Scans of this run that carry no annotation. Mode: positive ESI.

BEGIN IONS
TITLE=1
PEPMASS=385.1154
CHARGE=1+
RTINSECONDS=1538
103.0751 24
149.0443 140
163.0598 999
167.0546 32
181.0703 280
237.0782 50
281.0500 185
297.0456 43
299.0605 243
324.3248 245
385.1166 29
END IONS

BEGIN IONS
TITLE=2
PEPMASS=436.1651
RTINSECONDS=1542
98.9836 79
100.1117 490
137.8163 36
163.0596 119
165.0555 59
237.0780 781
238.0785 301
239.0747 999
288.9978 33
387.1123 71
388.2124 31
END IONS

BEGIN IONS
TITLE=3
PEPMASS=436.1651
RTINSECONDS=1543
237.0103 102
238.0459 57
239.0530 176
386.2862 53
387.1290 999
387.8116 51
391.2652 440
417.3960 53
418.9234 379
END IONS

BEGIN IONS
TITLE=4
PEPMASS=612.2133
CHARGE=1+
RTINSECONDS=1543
149.0442 326
221.0827 373
223.0793 165
237.0778 350
239.0943 155
281.0502 179
283.0467 106
285.0083 312
286.0099 119
287.0049 183
299.0607 256
301.0571 166
355.0685 757
356.0687 411
357.0660 999
402.9781 137
417.0323 122
420.9885 95
END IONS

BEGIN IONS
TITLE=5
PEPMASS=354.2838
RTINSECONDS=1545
103.0161 999
174.9846 718
266.9427 337
284.9034 30
309.2404 51
336.3081 90
337.1921 298
339.0631 23
END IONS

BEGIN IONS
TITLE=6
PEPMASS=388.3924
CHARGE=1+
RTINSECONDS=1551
163.0914 53
164.0965 33
165.0458 25
166.1157 11
269.1788 11
296.3587 193
297.3569 31
314.3379 15
325.2579 165
326.2985 11
330.3391 18
343.3288 127
344.1489 16
360.6602 12
370.3448 116
371.3570 100
372.2787 14
388.3951 999
END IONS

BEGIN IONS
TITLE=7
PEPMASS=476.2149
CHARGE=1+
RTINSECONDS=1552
134.9630 39
169.0464 33
326.9857 152
341.2267 24
346.1286 40
355.0680 204
371.0307 999
376.6852 30
413.2194 105
416.2664 50
418.3077 28
419.1688 27
420.2462 64
431.2712 131
433.1425 21
440.1739 35
458.3633 197
459.2613 250
END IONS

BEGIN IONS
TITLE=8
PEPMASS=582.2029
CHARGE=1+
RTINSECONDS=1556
223.1139 27
355.1229 95
371.1018 999
435.2024 31
439.4689 30
477.2219 77
501.5442 34
505.1330 239
518.5647 53
519.3093 288
526.2949 102
536.8712 86
537.5107 98
552.4728 31
563.6495 36
564.3744 117
565.5861 53
566.2229 75
END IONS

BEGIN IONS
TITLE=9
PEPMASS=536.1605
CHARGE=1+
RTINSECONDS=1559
147.0646 37
149.0441 583
167.0545 122
221.0832 130
223.0622 82
225.0417 39
239.0941 53
281.0498 791
299.0604 999
326.9642 71
341.0163 100
344.9746 240
355.0673 27
359.0268 149
415.0347 394
417.8571 25
476.8687 23
END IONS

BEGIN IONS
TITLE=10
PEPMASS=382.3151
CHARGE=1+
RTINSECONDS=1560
92.8972 49
102.8522 50
103.0749 999
110.9191 58
112.8461 43
126.0934 54
127.1658 46
132.1251 49
211.9887 45
272.2540 44
291.2040 43
299.6971 48
323.2169 57
324.0503 41
END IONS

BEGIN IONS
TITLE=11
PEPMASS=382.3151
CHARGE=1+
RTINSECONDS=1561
103.0701 999
110.1206 28
175.1023 494
222.2691 26
277.1733 27
284.2945 28
309.2741 27
322.1938 71
323.3557 68
324.1896 39
336.7025 34
337.3604 334
339.1048 25
340.1449 29
346.2994 45
347.2325 42
364.2932 430
365.2507 149
END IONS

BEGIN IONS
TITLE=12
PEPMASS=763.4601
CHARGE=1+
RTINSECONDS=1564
220.2534 175
507.2643 173
577.5814 186
578.6150 774
644.0361 234
659.4697 159
665.7239 324
690.3572 198
698.5737 999
703.5991 154
705.5345 141
714.4548 163
715.5815 907
728.4718 180
729.7423 164
744.7488 217
745.6978 460
746.5178 336
END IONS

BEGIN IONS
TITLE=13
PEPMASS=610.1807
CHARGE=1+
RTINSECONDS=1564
149.0441 171
167.0544 34
221.0831 264
225.0415 28
239.0936 134
266.9977 43
281.0498 142
285.0083 321
299.0603 199
311.2930 130
344.9749 52
355.0681 999
400.9820 122
415.0346 110
418.9941 67
END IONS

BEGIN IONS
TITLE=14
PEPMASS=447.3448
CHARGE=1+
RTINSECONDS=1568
85.1065 148
99.0941 149
140.9883 636
149.0045 57
167.0678 50
288.1750 90
289.1000 919
307.1038 328
341.0935 31
342.1441 30
343.0113 123
387.3065 76
389.2609 59
401.8727 93
411.2025 41
429.3486 330
430.1808 111
431.0563 999
END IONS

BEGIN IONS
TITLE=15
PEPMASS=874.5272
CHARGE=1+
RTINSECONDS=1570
524.5203 60
634.4629 53
666.8411 59
689.7167 756
711.6785 60
757.5699 101
769.5842 87
773.4902 163
787.3201 98
789.5996 59
810.0341 60
815.6057 84
816.5660 88
828.6549 120
838.7617 353
840.6420 83
856.6127 999
857.5220 160
END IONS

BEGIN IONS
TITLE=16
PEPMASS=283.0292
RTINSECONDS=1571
227.1585 24
247.2325 102
265.1851 406
266.9417 999
267.7689 25
269.0268 25
END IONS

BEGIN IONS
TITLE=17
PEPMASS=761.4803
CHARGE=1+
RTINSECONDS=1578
184.0531 39
203.1236 91
219.0883 999
282.0618 54
283.1169 58
430.0843 61
431.2752 45
506.0290 43
576.4202 97
589.6080 98
632.4292 61
663.7004 39
673.4526 39
688.5000 103
701.6063 47
703.3423 49
743.5253 274
744.5057 209
END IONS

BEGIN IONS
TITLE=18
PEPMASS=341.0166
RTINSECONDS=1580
83.1191 135
95.0795 246
109.1197 302
123.0964 306
137.0291 126
249.2351 150
267.1908 883
281.2338 407
282.9970 97
285.1723 999
295.2121 100
296.2632 137
299.1536 119
305.3334 103
322.2845 321
323.1838 555
324.7712 437
325.9610 265
END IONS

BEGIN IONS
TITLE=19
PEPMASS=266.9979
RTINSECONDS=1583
123.1260 104
137.0802 73
149.1725 77
155.1438 68
169.0212 238
185.0458 52
193.1852 73
203.1416 83
207.1508 149
209.1711 110
211.0899 290
221.2335 79
223.1501 57
225.0656 87
231.2742 158
239.1400 147
248.2096 130
249.1761 999
END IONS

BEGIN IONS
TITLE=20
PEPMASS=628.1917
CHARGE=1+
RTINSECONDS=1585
207.0000 72
222.9922 354
240.8613 29
297.0730 42
355.0049 239
371.0440 999
371.9341 27
389.1035 44
429.0978 22
445.0862 365
577.1628 27
593.1049 300
610.5200 46
611.2296 44
END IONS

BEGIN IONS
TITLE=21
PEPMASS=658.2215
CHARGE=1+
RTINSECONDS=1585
206.9335 82
208.9896 37
222.9913 214
223.9567 94
224.9498 100
297.0265 35
299.0476 45
355.0270 236
356.0491 157
357.0136 363
371.0540 537
372.0688 384
373.0288 999
431.1184 47
445.0892 115
446.1017 127
447.0818 434
595.0519 324
END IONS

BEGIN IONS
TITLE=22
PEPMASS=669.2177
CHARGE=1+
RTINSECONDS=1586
397.0150 182
446.1526 175
484.3957 350
534.9709 391
557.2522 255
563.1977 253
564.2001 268
571.6219 999
588.4857 253
593.4670 181
598.0234 187
605.5380 439
606.4355 336
608.5586 259
609.4206 161
610.3414 162
613.3557 420
651.4846 554
END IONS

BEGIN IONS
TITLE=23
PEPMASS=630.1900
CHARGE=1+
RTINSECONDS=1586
207.1065 75
223.0151 406
224.0299 103
225.0618 236
355.1149 111
356.0334 126
357.0045 300
371.0327 570
372.0675 386
373.0553 999
391.0558 59
445.1548 130
446.1134 80
447.0429 483
447.7272 38
595.1261 773
612.4978 174
613.3119 163
END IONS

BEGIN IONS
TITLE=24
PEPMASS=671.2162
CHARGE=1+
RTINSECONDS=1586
490.2009 301
505.2676 652
506.0151 989
535.6841 891
541.2968 543
551.5687 300
572.6649 999
573.5887 678
595.4457 244
597.1917 281
597.8704 271
610.7255 501
611.6580 314
613.1746 344
614.2560 286
652.5028 579
653.4869 623
654.2901 517
END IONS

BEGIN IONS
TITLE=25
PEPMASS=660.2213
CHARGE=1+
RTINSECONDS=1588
222.9811 164
223.9582 129
224.9627 227
225.9247 82
355.1324 94
356.1688 97
357.0429 383
358.0146 176
359.0274 248
371.0894 171
372.0293 305
373.0388 999
374.0583 468
375.0569 702
447.1042 341
448.1463 273
449.1054 465
597.1050 466
END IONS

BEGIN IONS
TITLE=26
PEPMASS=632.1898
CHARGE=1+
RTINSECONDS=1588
223.1172 179
224.0419 165
225.0276 224
226.1680 96
357.1126 243
358.0301 155
358.9797 119
371.1048 176
372.1269 274
373.0837 999
374.0883 402
375.0412 667
392.2537 129
447.2019 369
448.1657 93
449.1576 417
596.9986 782
614.9050 462
END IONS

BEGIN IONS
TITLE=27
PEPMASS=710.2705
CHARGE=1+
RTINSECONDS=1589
223.2129 232
355.0497 192
371.0933 587
445.1830 121
525.4657 316
537.0536 755
593.2785 265
599.1230 999
612.5648 197
615.0652 713
616.1265 147
625.3842 165
647.5087 207
649.3871 161
651.7728 153
665.4242 230
691.7537 206
692.5264 367
END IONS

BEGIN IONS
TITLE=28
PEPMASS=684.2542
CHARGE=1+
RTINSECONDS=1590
149.0441 507
167.0546 100
207.0303 48
209.0096 53
221.0834 354
225.0418 430
239.0939 207
266.9990 45
281.0495 178
285.0085 379
299.0605 164
324.9829 87
341.0165 631
355.0687 298
359.0271 999
400.9831 133
418.9963 88
429.0883 38
END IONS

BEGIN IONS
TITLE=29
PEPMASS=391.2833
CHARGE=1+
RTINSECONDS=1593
113.0654 351
141.0516 46
148.9486 899
166.9984 227
233.0172 135
251.0771 76
260.9977 378
279.0598 999
289.1054 40
373.2386 84
374.2446 21
END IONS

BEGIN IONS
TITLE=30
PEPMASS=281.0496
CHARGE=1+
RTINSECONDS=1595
138.9323 37
165.1171 32
175.1085 43
182.8292 25
206.0308 24
219.1435 25
221.2202 85
222.1660 52
223.0132 120
225.1316 47
233.1028 44
235.2187 98
236.0182 79
239.0623 310
245.2781 159
253.1834 54
263.1332 999
264.2515 125
END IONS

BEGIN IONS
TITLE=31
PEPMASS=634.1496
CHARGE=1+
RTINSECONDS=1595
617.4449 999
END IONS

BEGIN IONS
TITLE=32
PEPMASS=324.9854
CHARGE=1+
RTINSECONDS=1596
151.1216 58
165.0435 68
167.1762 66
179.1846 44
208.7613 56
241.3060 40
251.2536 72
253.3074 50
265.3108 120
267.1389 97
269.2808 57
279.2996 179
280.2031 81
281.1684 98
289.2306 203
306.3365 176
307.2798 999
308.2190 82
END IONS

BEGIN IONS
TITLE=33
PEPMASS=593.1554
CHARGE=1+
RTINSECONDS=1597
195.0201 38
355.0450 999
371.0221 158
399.1479 56
461.8710 35
489.1324 67
495.4531 43
530.4796 40
532.9485 95
533.9033 49
535.2387 66
557.2191 39
574.5521 171
575.4990 262
576.2913 47
577.2479 175
584.9930 48
587.1459 36
END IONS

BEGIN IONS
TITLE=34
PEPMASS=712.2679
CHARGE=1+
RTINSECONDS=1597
222.9904 261
225.1039 262
370.9815 348
372.0916 319
373.1306 240
445.0570 272
537.1098 234
539.1010 369
600.9111 535
613.5391 242
614.4850 334
617.1223 999
627.0403 285
631.5297 349
649.4626 446
656.4082 251
667.4738 292
694.1143 585
END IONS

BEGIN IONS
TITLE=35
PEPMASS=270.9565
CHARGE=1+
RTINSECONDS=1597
158.1529 999
204.0550 150
254.9719 152
END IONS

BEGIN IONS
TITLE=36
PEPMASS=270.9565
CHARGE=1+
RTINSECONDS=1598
108.9731 102
153.0200 95
158.1527 304
159.1878 693
179.1652 91
185.1671 173
187.0773 104
193.1228 116
199.0988 132
210.9012 516
214.2423 185
225.1067 94
227.1174 142
229.1970 586
240.2432 168
252.2794 110
253.2078 999
254.2349 158
END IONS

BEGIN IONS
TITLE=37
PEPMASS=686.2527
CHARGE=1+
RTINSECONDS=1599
341.1484 138
355.1841 300
356.0342 106
357.1962 150
371.0510 139
429.1250 603
430.1943 428
431.2010 999
491.0299 133
545.5381 176
587.5264 174
588.4919 140
595.4175 98
629.3779 112
630.3276 282
667.7610 148
668.7698 171
669.7238 117
END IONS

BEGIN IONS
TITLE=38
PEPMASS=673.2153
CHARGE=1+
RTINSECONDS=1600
297.0887 299
367.2663 204
372.0984 244
399.2490 340
467.5340 191
506.1029 189
508.1902 208
552.5956 387
574.4617 310
575.5400 198
584.5768 196
594.1084 225
596.2701 259
627.6151 241
638.6373 368
655.5263 999
656.4978 260
657.1613 344
END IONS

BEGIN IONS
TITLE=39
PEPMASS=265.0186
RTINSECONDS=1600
121.1539 29
135.1368 48
141.0609 31
149.0635 119
163.1249 57
177.0797 30
189.2098 57
191.1888 54
193.0920 25
201.0950 79
205.1325 92
207.2026 83
209.0782 39
219.2593 56
223.2388 64
229.1879 118
237.2240 69
247.1582 999
END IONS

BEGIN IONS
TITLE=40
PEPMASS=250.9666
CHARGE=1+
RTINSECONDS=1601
98.9320 87
117.1143 236
137.0575 147
163.2114 59
169.1123 57
175.0145 281
189.2115 56
191.1787 235
193.1794 172
195.0751 111
205.1150 224
207.1255 197
209.2017 336
210.0178 248
215.1339 314
223.1252 104
233.2335 999
234.0878 145
END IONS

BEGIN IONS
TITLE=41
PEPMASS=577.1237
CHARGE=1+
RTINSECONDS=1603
195.1402 67
221.1047 565
239.1785 46
265.3243 88
266.9511 62
281.0670 439
355.1008 999
415.1114 431
461.1626 65
489.1098 245
515.4939 47
517.4752 233
519.4790 109
521.2090 89
532.3905 58
558.6736 151
559.4832 492
560.5107 237
END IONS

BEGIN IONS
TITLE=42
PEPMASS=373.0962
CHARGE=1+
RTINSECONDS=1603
149.0449 30
266.9986 50
268.9943 167
270.9734 58
283.0463 43
283.2637 38
285.0084 235
286.0083 175
287.0055 999
299.0616 28
301.0590 55
341.0339 34
357.0660 755
END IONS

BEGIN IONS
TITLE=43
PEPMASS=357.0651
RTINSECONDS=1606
115.1302 26
245.1527 43
266.9355 330
267.9550 328
268.9324 999
269.8844 25
270.9856 47
285.0491 25
286.9607 65
312.2401 20
339.2633 62
340.9992 164
END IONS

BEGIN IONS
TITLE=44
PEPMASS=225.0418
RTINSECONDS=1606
105.0331 170
127.0383 33
147.0426 59
165.1003 38
180.8426 39
184.8873 44
197.0962 106
198.9712 98
207.1484 74
209.0277 999
211.0070 505
212.9870 56
214.9667 56
214.9843 104
216.9806 194
217.9801 37
END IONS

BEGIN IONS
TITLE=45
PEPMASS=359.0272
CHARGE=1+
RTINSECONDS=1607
101.9543 33
173.0904 35
268.9927 93
270.9920 106
286.0095 59
287.0053 824
288.0063 355
289.0027 999
343.0297 64
351.0847 39
END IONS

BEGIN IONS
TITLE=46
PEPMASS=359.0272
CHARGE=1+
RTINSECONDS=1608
165.0874 56
237.1618 66
246.1419 69
267.2784 61
269.0685 499
270.0701 414
271.0074 850
287.8599 87
295.1438 70
299.1146 62
300.9905 84
303.1696 90
313.2345 139
314.1618 141
340.3815 154
341.2946 999
342.3513 324
343.2249 480
END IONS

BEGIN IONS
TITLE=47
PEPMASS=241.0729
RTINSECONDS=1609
95.0852 840
98.8892 375
107.0854 464
109.1005 999
112.0615 460
121.0992 442
123.1167 700
135.1161 475
136.9523 340
149.1310 600
151.1473 429
205.1943 480
223.1322 557
223.1677 881
223.2044 679
END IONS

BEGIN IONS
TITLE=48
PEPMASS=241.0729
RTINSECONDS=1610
99.1241 21
105.0206 49
123.1656 36
141.1094 56
151.1387 32
153.0335 26
159.0659 29
163.1833 31
169.1103 26
181.2066 81
183.1265 107
195.2209 70
196.0713 42
199.1432 46
205.1813 190
223.1299 999
END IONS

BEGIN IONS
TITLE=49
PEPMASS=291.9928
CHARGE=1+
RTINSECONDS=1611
133.0104 168
166.2116 103
181.1030 113
188.0774 89
191.0729 96
195.1911 101
208.0155 358
224.0851 104
229.1632 109
232.1536 119
234.1057 101
247.1240 309
248.7567 138
250.0922 254
256.1822 89
273.2265 323
274.2220 999
275.1259 450
END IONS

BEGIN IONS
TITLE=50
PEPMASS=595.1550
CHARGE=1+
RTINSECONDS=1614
311.3722 833
312.2890 254
355.1188 893
356.1265 253
357.1210 725
377.2643 175
488.3409 179
491.2274 164
497.5673 166
531.5115 289
536.7825 174
537.5206 207
549.4828 999
550.5286 365
558.7483 179
576.6558 432
577.5137 819
579.1998 265
END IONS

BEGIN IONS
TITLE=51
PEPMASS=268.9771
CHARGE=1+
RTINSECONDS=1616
107.0852 20
132.8911 25
133.1022 20
135.8918 23
251.1963 34
252.9632 22
268.9776 999
END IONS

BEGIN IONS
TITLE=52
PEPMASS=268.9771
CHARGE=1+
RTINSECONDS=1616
93.1170 75
109.1389 102
123.0208 60
141.0725 68
145.0758 54
157.0639 55
163.1373 90
165.1177 82
173.1991 65
183.0396 53
185.1142 59
187.0577 72
199.1634 58
209.2014 93
213.1873 54
227.2204 89
251.1369 999
252.0602 118
END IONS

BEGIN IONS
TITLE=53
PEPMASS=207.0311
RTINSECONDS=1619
107.1044 61
109.0919 68
125.1462 211
147.0294 86
148.0020 30
150.0269 38
151.1184 67
161.0504 215
163.9470 105
165.0425 152
176.9664 76
179.1479 172
189.1205 999
190.0464 118
191.2191 144
192.0198 45
192.9591 763
194.9307 66
END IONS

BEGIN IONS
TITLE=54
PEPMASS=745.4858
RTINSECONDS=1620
203.0881 60
219.0820 999
560.1833 35
647.5991 41
672.2433 148
685.3956 27
687.4916 28
726.5334 31
727.4491 152
728.5112 434
745.4825 112
END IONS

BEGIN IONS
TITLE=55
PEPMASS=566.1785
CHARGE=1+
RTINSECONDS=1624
223.0622 219
281.0549 436
297.1281 200
299.0302 338
371.1170 32
429.1779 58
445.1711 32
461.1837 220
468.4414 42
478.2122 69
481.0806 36
489.0373 47
503.3571 200
506.3643 64
520.9931 999
521.8256 83
548.4126 139
549.5139 98
END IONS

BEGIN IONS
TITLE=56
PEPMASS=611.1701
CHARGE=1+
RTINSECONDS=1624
149.0443 218
221.0835 345
222.0836 156
239.0939 144
266.9984 64
281.0505 126
282.0504 109
285.0088 298
286.0090 231
299.0605 205
300.0606 148
355.0687 775
356.0692 999
400.9833 60
401.9827 110
415.0351 59
416.0361 113
419.9937 59
END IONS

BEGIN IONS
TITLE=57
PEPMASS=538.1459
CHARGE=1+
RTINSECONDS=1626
149.0442 851
151.0409 219
281.0500 537
282.0495 232
283.0472 711
299.0603 803
300.0608 404
301.0576 945
304.9025 288
322.9134 420
346.9739 307
360.8365 215
361.0233 186
417.0329 758
419.8510 999
453.8551 210
478.8631 879
479.8655 134
END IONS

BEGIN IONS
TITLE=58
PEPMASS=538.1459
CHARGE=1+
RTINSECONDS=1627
281.0014 66
282.0291 42
283.0605 125
475.3589 22
478.5727 30
493.4358 63
505.0488 334
519.5994 38
521.0087 999
521.7507 26
END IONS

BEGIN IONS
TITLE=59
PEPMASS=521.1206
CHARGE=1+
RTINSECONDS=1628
163.0243 133
223.0318 476
281.0511 998
297.0428 289
299.0680 336
342.0186 162
373.0672 437
374.0652 957
415.0425 216
416.1199 776
417.0775 367
430.3153 89
461.2668 157
475.3123 207
476.3536 133
503.0742 999
504.1930 225
505.1714 127
END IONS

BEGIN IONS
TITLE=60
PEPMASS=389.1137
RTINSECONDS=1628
91.0539 664
296.3296 999
297.3334 214
329.2438 46
END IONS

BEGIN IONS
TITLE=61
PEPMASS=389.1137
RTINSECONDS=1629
123.1323 76
148.9888 89
277.1343 278
279.1381 84
296.2923 412
297.2832 150
309.3438 74
326.2627 237
329.2121 266
331.0448 114
343.2626 105
344.2527 329
345.1706 178
347.1755 130
348.4043 77
353.2284 83
371.2080 999
372.1301 264
END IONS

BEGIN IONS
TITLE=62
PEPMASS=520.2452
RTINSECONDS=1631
163.0241 48
297.9358 26
341.0425 146
357.0433 24
373.0478 999
413.8390 45
415.0001 556
416.0121 190
417.0878 75
429.2547 65
457.2558 55
460.3673 36
474.3553 26
475.2820 199
501.5927 72
502.4081 121
503.2682 132
504.2504 32
END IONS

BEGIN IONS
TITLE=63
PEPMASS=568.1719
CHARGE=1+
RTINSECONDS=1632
224.9925 84
281.0151 246
283.0191 208
297.0689 137
299.0448 408
300.1575 114
301.0120 228
463.2209 639
481.2763 441
505.3764 381
507.5297 86
508.3517 122
510.3782 90
522.5199 228
523.2344 999
549.6215 150
550.3438 301
551.4740 307
END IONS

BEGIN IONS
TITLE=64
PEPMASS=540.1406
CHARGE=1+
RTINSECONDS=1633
281.1231 48
283.0966 73
285.1092 39
327.4014 57
435.4560 94
441.3160 35
443.3033 38
459.3497 110
464.4679 51
477.5001 418
479.5492 61
482.5179 87
495.4579 318
507.2346 156
521.7158 202
522.4836 280
523.2903 999
524.0362 43
END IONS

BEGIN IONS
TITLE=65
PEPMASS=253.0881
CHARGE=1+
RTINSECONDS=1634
109.1286 31
125.1319 30
137.1343 59
150.9928 54
163.1129 28
169.0501 97
177.1216 47
179.1312 35
193.1101 144
194.9671 506
197.1219 85
207.1449 98
208.9974 51
211.0026 741
217.2272 200
225.1357 34
235.0915 999
236.1607 56
END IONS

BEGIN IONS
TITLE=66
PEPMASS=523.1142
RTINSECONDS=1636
222.9783 124
238.9698 224
281.0414 188
282.0888 123
283.0060 222
299.0419 94
329.2245 130
375.9875 92
418.1820 101
446.0761 375
459.3069 190
460.2465 221
463.3236 106
477.3299 104
478.3428 107
504.3497 355
505.3261 999
506.4806 367
END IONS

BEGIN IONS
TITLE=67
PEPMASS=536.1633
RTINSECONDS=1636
100.1119 30
147.0649 45
149.0443 603
167.0548 131
221.0837 124
223.0626 105
225.0425 57
239.0939 63
281.0503 744
299.0609 999
326.9646 63
341.0167 90
344.9751 290
355.0683 29
359.0273 152
415.0354 386
417.8562 46
476.8687 32
END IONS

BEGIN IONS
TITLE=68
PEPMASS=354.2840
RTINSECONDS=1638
103.0302 999
175.0400 707
266.9774 161
309.2677 50
336.4119 105
337.2358 331
END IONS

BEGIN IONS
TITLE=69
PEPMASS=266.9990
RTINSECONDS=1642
97.1349 44
99.0282 44
123.1407 81
155.0982 152
161.1360 66
169.1868 59
183.0381 70
193.0732 66
203.2618 61
207.1694 101
209.1935 184
211.0651 252
221.2468 112
225.1395 57
231.1928 207
239.2160 116
248.2922 78
249.1646 999
END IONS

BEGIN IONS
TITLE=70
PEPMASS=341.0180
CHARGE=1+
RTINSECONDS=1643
81.1029 118
137.0673 168
209.0605 207
255.1335 115
267.1573 783
271.1479 122
281.2344 658
282.1771 119
283.1360 225
285.2115 557
295.1135 218
299.2978 396
305.1899 120
322.2474 371
323.1845 999
324.1896 304
325.0736 370
325.9493 411
END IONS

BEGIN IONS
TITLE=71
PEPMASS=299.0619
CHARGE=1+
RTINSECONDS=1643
95.0856 245
124.1292 158
155.1826 173
156.8180 139
178.8186 157
207.0648 143
211.0564 197
245.2302 144
249.0381 373
271.0769 231
276.7574 161
280.2619 999
281.2646 468
END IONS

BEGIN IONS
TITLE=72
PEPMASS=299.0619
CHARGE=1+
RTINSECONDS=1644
123.0770 57
199.0413 97
211.2465 54
221.1416 77
225.1350 145
237.2212 63
239.1880 229
243.1104 87
249.7160 66
253.1664 181
254.1895 139
255.0487 54
257.2574 189
263.2254 191
279.1920 56
281.1084 999
282.0878 143
283.0892 233
END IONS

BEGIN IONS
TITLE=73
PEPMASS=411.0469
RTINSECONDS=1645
104.9918 31
175.0145 30
217.0168 999
231.0773 33
327.0764 43
329.2411 267
369.1258 23
END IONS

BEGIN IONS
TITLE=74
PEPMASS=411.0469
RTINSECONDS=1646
216.9334 999
329.2464 197
351.2238 21
355.1702 344
392.3468 24
393.2751 83
END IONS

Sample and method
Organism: Mus musculus
Instrument: LTQ Orbitrap Velos Pro
Study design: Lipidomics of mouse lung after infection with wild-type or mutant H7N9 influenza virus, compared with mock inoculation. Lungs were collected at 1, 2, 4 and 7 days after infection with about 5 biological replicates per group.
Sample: time: 2 days; material: lung; method: lipidomics LC-MS/MS positive mode, LTQ Orbitrap Velos Pro
Title: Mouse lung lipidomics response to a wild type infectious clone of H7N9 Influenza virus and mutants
